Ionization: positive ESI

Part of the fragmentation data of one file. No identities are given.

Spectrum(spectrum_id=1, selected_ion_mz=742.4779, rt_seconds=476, mz_array=np.array([86.0964,162.9558,559.4230,601.5192,683.4068,742.4799]), intensity_array=np.array([8,9,8,7,32,100]))

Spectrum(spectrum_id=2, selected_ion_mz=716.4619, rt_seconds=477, mz_array=np.array([86.0964,162.9558,575.5033,657.3893,716.4623]), intensity_array=np.array([7,11,5,27,100]))

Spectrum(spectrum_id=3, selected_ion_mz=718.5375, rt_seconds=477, mz_array=np.array([86.0964,170.0578,184.0735,422.2669,549.4877,577.5187,718.5441]), intensity_array=np.array([16,24,73,19,99,93,100]))

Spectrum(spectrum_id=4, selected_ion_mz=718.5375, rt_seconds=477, mz_array=np.array([170.0578,549.4880,577.5186,718.5464]), intensity_array=np.array([25,100,88,64]))

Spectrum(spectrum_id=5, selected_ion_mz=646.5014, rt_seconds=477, mz_array=np.array([71.8341,646.5018]), intensity_array=np.array([5,100]))

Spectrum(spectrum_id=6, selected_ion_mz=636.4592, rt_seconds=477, mz_array=np.array([495.4409,636.4603]), intensity_array=np.array([100,20]))

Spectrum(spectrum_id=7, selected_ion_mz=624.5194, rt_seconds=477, mz_array=np.array([422.3630]), intensity_array=np.array([100]))

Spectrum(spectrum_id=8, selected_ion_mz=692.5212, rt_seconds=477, mz_array=np.array([692.5214]), intensity_array=np.array([100]))

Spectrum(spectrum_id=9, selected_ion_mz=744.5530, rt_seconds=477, mz_array=np.array([744.5530]), intensity_array=np.array([100]))

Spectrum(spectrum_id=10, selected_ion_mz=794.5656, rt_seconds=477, mz_array=np.array([792.5600,794.5660]), intensity_array=np.array([15,100]))

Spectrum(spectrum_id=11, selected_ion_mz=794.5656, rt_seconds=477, mz_array=np.array([794.5672]), intensity_array=np.array([100]))

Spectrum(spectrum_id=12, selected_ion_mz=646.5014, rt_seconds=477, mz_array=np.array([71.8341,646.5016]), intensity_array=np.array([5,100]))

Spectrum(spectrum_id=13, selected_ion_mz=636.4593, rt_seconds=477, mz_array=np.array([636.4597]), intensity_array=np.array([100]))

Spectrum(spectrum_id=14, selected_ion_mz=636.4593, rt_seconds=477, mz_array=np.array([495.4404,636.4590]), intensity_array=np.array([100,22]))

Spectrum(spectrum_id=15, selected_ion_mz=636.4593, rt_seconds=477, mz_array=np.array([495.4407,636.4595]), intensity_array=np.array([100,24]))

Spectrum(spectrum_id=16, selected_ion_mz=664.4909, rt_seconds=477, mz_array=np.array([523.4717,664.4827]), intensity_array=np.array([100,31]))

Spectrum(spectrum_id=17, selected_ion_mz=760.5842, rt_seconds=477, mz_array=np.array([760.5842]), intensity_array=np.array([100]))

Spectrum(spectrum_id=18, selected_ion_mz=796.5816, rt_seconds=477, mz_array=np.array([760.5841,761.5876,762.5929,782.5665,783.5699,784.5759,786.6000,787.6032,788.6052,796.5822]), intensity_array=np.array([64,30,7,60,27,8,100,45,9,30]))

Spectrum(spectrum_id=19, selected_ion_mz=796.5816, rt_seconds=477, mz_array=np.array([88.5100,192.0396,796.5815]), intensity_array=np.array([5,2,100]))

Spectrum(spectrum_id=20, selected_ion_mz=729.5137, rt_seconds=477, mz_array=np.array([202.0777,203.0809,646.5012,664.4908,665.4942,678.5063,679.5096,700.4883,701.4917,704.5221,705.5253,706.5283,726.5040,727.5072]), intensity_array=np.array([100,13,4,17,6,18,8,21,9,60,26,6,67,29]))

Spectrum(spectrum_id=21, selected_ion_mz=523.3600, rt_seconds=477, mz_array=np.array([59.0492,523.3607]), intensity_array=np.array([11,100]))

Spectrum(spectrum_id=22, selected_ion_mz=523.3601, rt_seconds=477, mz_array=np.array([523.3613]), intensity_array=np.array([100]))

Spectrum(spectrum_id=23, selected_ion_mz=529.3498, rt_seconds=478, mz_array=np.array([123.0417]), intensity_array=np.array([100]))

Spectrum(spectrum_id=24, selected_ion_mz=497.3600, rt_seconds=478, mz_array=np.array([497.3601]), intensity_array=np.array([100]))

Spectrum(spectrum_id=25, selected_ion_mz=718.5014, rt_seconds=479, mz_array=np.array([86.0964,95.0856,184.0734,549.4867,577.5187,578.5233,718.5083]), intensity_array=np.array([7,5,90,8,85,6,100]))

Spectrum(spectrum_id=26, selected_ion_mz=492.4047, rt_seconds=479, mz_array=np.array([492.3922]), intensity_array=np.array([100]))

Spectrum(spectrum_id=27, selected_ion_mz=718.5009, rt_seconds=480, mz_array=np.array([86.0964,184.0733,549.4880,577.5186,578.5221,718.5078]), intensity_array=np.array([9,97,8,76,6,100]))

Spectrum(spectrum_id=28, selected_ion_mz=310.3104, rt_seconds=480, mz_array=np.array([310.3104]), intensity_array=np.array([100]))

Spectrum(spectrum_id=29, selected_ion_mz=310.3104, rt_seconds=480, mz_array=np.array([310.3106]), intensity_array=np.array([100]))

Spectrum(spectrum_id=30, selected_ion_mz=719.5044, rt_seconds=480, mz_array=np.array([718.5013,719.5044]), intensity_array=np.array([100,36]))

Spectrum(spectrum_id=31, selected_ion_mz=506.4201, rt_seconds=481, mz_array=np.array([506.4201]), intensity_array=np.array([100]))

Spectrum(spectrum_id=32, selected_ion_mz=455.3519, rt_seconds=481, mz_array=np.array([455.3518]), intensity_array=np.array([100]))

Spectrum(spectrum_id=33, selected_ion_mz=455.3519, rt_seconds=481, mz_array=np.array([437.3400,455.3528]), intensity_array=np.array([32,100]))

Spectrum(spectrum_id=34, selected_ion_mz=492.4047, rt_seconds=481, mz_array=np.array([492.4045]), intensity_array=np.array([100]))

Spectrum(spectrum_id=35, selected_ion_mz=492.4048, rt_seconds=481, mz_array=np.array([492.3942]), intensity_array=np.array([100]))

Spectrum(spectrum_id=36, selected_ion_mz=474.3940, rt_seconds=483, mz_array=np.array([109.1010]), intensity_array=np.array([100]))

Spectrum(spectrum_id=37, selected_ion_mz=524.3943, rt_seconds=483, mz_array=np.array([59.0492]), intensity_array=np.array([100]))

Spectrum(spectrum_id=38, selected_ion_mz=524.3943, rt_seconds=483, mz_array=np.array([59.0492]), intensity_array=np.array([100]))

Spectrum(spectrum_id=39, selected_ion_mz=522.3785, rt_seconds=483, mz_array=np.array([522.3787]), intensity_array=np.array([100]))

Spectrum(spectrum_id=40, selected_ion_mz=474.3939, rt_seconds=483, mz_array=np.array([474.3940]), intensity_array=np.array([100]))

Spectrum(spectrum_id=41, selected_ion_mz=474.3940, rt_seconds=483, mz_array=np.array([109.1012]), intensity_array=np.array([100]))

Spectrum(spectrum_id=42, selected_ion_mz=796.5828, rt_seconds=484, mz_array=np.array([796.5830]), intensity_array=np.array([100]))

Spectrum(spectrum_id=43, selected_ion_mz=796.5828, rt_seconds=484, mz_array=np.array([796.5824]), intensity_array=np.array([100]))

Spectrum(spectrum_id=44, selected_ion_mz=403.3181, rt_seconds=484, mz_array=np.array([403.3183]), intensity_array=np.array([100]))

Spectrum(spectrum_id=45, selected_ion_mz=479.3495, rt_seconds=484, mz_array=np.array([479.3497]), intensity_array=np.array([100]))

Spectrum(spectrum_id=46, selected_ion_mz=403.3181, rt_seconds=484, mz_array=np.array([403.3184]), intensity_array=np.array([100]))

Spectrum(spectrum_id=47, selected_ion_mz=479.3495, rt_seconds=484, mz_array=np.array([53.2613,479.3493]), intensity_array=np.array([5,100]))

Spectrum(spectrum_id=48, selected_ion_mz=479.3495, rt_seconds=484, mz_array=np.array([479.3495]), intensity_array=np.array([100]))

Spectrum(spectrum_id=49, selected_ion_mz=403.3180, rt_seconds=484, mz_array=np.array([403.3181]), intensity_array=np.array([100]))

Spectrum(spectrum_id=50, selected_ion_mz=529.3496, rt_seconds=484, mz_array=np.array([529.3497]), intensity_array=np.array([100]))

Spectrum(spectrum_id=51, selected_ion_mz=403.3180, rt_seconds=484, mz_array=np.array([403.3182]), intensity_array=np.array([100]))

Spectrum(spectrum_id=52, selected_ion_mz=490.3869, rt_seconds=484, mz_array=np.array([54.4877,490.3869]), intensity_array=np.array([5,100]))

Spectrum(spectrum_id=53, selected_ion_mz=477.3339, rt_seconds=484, mz_array=np.array([477.3338]), intensity_array=np.array([100]))

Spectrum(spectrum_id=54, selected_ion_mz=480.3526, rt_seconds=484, mz_array=np.array([480.3531]), intensity_array=np.array([100]))

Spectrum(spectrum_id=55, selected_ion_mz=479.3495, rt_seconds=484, mz_array=np.array([479.3492]), intensity_array=np.array([100]))

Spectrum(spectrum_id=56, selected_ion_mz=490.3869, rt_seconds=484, mz_array=np.array([490.3867]), intensity_array=np.array([100]))

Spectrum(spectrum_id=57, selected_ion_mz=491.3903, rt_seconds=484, mz_array=np.array([491.3910]), intensity_array=np.array([100]))

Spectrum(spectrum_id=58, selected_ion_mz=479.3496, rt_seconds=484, mz_array=np.array([479.3490]), intensity_array=np.array([100]))

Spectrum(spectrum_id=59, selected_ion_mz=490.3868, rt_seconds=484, mz_array=np.array([490.3864]), intensity_array=np.array([100]))

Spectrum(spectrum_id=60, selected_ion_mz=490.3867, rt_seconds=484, mz_array=np.array([490.3866]), intensity_array=np.array([100]))

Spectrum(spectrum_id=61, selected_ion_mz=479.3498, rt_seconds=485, mz_array=np.array([479.3486]), intensity_array=np.array([100]))

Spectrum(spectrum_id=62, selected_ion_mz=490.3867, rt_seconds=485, mz_array=np.array([54.4876,490.3865]), intensity_array=np.array([5,100]))

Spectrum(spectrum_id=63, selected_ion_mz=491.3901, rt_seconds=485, mz_array=np.array([54.5991,491.3902]), intensity_array=np.array([5,100]))

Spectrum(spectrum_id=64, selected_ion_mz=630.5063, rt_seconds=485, mz_array=np.array([70.0569,630.5067]), intensity_array=np.array([5,100]))

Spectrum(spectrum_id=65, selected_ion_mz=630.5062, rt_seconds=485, mz_array=np.array([72.0808,630.5059]), intensity_array=np.array([45,100]))

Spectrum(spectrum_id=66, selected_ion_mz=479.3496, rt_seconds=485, mz_array=np.array([479.3490]), intensity_array=np.array([100]))

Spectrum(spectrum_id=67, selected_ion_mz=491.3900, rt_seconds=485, mz_array=np.array([468.4045,469.4079,470.4105,479.3496,480.3528,491.3900]), intensity_array=np.array([100,32,5,19,6,31]))

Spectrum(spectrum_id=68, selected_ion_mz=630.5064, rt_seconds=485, mz_array=np.array([72.0808,630.5063]), intensity_array=np.array([50,100]))

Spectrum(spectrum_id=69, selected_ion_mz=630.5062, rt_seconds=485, mz_array=np.array([72.0808,630.5054]), intensity_array=np.array([100,66]))

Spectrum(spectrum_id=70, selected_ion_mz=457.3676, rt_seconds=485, mz_array=np.array([457.3676]), intensity_array=np.array([100]))

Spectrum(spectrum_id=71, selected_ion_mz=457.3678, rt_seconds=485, mz_array=np.array([439.3565,457.3671]), intensity_array=np.array([42,100]))

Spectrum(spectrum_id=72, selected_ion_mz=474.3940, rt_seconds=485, mz_array=np.array([109.1012]), intensity_array=np.array([100]))

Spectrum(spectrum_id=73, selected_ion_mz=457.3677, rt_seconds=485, mz_array=np.array([439.3573,457.3674]), intensity_array=np.array([37,100]))

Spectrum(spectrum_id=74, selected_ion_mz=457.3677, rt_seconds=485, mz_array=np.array([439.3565,457.3676]), intensity_array=np.array([38,100]))

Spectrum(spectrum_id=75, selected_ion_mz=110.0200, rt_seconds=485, mz_array=np.array([109.0223,110.0200]), intensity_array=np.array([4,100]))

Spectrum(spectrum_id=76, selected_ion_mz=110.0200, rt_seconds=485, mz_array=np.array([42.0339,68.9933,77.9988,87.0041,90.0083,98.0136,99.0134,110.0201]), intensity_array=np.array([12,6,46,100,7,4,9,98]))

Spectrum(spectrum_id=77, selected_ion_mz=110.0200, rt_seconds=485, mz_array=np.array([42.0338,68.9933,77.9988,87.0041,90.0083,98.0138,99.0135,110.0200]), intensity_array=np.array([16,7,57,93,8,4,9,100]))

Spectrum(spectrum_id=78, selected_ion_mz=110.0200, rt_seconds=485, mz_array=np.array([42.0338,68.9934,77.9988,87.0041,90.0082,98.0138,99.0136,110.0201]), intensity_array=np.array([14,7,50,100,7,4,7,84]))

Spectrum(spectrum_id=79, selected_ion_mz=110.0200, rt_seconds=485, mz_array=np.array([42.0338,68.9933,77.9988,87.0041,90.0083,99.0135,110.0201]), intensity_array=np.array([13,5,43,100,6,9,93]))

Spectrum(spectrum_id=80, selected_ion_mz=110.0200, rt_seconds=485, mz_array=np.array([42.0338,68.9933,77.9988,87.0041,90.0083,99.0134,110.0201]), intensity_array=np.array([15,6,53,100,7,9,92]))

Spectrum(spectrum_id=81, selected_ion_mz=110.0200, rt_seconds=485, mz_array=np.array([42.0339,68.9934,77.9988,87.0041,90.0083,98.0137,99.0134,110.0201]), intensity_array=np.array([18,7,61,100,9,5,10,92]))

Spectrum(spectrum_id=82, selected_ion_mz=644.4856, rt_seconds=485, mz_array=np.array([71.6104,585.3533,644.4915]), intensity_array=np.array([5,4,100]))

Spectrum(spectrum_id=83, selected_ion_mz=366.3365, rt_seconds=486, mz_array=np.array([366.3365]), intensity_array=np.array([100]))

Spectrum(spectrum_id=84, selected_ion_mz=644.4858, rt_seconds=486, mz_array=np.array([644.4871]), intensity_array=np.array([100]))

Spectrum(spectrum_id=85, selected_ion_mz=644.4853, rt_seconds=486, mz_array=np.array([71.6103,585.3518,644.4909]), intensity_array=np.array([5,4,100]))

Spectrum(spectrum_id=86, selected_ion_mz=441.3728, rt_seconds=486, mz_array=np.array([423.3622,441.3726]), intensity_array=np.array([30,100]))

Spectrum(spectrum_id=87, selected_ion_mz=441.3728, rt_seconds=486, mz_array=np.array([423.3640,441.3741]), intensity_array=np.array([30,100]))

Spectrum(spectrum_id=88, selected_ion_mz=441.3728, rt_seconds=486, mz_array=np.array([423.3637,441.3727]), intensity_array=np.array([39,100]))

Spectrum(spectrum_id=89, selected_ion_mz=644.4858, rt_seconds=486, mz_array=np.array([441.3728,442.3758,444.3681,445.3717,622.5038,623.5071,644.4858]), intensity_array=np.array([100,33,26,8,66,27,65]))

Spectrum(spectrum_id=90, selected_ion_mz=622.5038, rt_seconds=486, mz_array=np.array([336.3260,337.3294,441.3728,442.3758,444.3681,445.3717,622.5038]), intensity_array=np.array([67,16,100,33,26,8,66]))

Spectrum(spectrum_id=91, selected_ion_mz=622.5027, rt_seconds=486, mz_array=np.array([86.0964,138.0914,184.0734,422.3629,604.4930]), intensity_array=np.array([7,5,100,6,10]))
